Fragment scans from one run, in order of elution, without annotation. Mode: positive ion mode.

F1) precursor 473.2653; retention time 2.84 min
    59.0617; 9%
    83.0608; 2%
    189.0092; 2%
    195.0616; 3%
    301.1411; 1%
    413.2676; 17%
    415.2726; 2%
    456.3208; 7%
    473.2690; 100%

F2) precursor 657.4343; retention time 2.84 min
    301.1407; 100%
    379.2837; 25%
    527.1757; 6%
    528.1973; 6%
    583.2401; 10%
    584.2501; 20%
    597.1858; 5%
    640.3226; 84%
    657.4265; 29%

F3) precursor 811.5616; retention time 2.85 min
    321.2074; 24%
    395.2534; 20%
    413.2693; 4%
    455.2671; 59%
    659.4774; 7%
    659.5072; 9%
    751.5358; 5%
    751.5598; 4%
    794.4308; 9%
    811.5682; 100%

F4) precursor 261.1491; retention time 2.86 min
    54.9877; 5%
    88.1133; 4%
    98.9742; 100%
    98.9888; 14%
    99.9795; 59%
    134.1075; 8%
    139.9979; 39%
    140.9789; 11%
    141.0058; 10%
    143.0292; 5%
    159.0004; 18%
    159.0332; 24%
    159.9996; 16%
    160.0321; 13%
    177.0675; 28%
    201.0607; 17%
    208.1713; 6%
    220.0800; 10%
    226.1761; 7%
    244.1235; 31%

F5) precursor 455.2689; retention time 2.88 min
    321.2109; 100%
    395.2455; 26%
    413.2697; 4%
    414.2708; 46%
    455.2682; 73%

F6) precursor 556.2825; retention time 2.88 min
    159.0801; 15%
    231.0776; 4%
    483.1991; 9%
    539.2585; 100%
    556.2795; 13%

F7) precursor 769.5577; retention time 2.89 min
    379.2853; 10%
    413.2666; 100%
    769.5599; 29%

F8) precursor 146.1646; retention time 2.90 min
    72.0824; 79%
    75.0916; 4%
    84.0808; 21%
    104.9952; 5%
    112.1128; 26%
    129.1407; 37%
    146.1657; 100%

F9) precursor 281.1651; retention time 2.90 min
    122.0327; 4%
    149.0234; 63%
    150.0252; 93%
    151.0285; 100%
    205.0857; 4%
    206.0883; 10%
    207.0905; 21%
    281.1652; 35%

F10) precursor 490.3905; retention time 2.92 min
    59.0562; 5%
    83.0838; 5%
    100.1124; 45%
    175.1249; 3%
    212.1367; 2%
    454.2107; 17%
    455.3379; 11%
    490.3873; 100%

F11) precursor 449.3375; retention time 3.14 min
    59.0627; 54%
    367.2816; 15%
    389.2625; 5%
    449.3373; 100%

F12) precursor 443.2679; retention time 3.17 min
    309.2092; 75%
    323.2264; 100%
    324.2355; 4%
    383.2490; 39%
    443.2697; 78%

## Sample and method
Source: Homo sapiens
Study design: Lipidomics of HuH-7_Lok liver cell lines with stable overexpression or shRNA knockdown of NAFLD-associated genes such as PNPLA3, GCKR, PPP1R3B and TM6SF2. All cells were loaded with oleate-BSA before collection. The design compares modified lines with vector or non-targeting controls.
Treatment: BSA-oleate
Strain: HuH-7_Lok
Genotype: PNPLA3 I148M variant overexpression
Dose: 200 µM oleate for 24 h
Medium: delipidated serum DMEM
Material: HuH-7_Lok liver cell line cells
Data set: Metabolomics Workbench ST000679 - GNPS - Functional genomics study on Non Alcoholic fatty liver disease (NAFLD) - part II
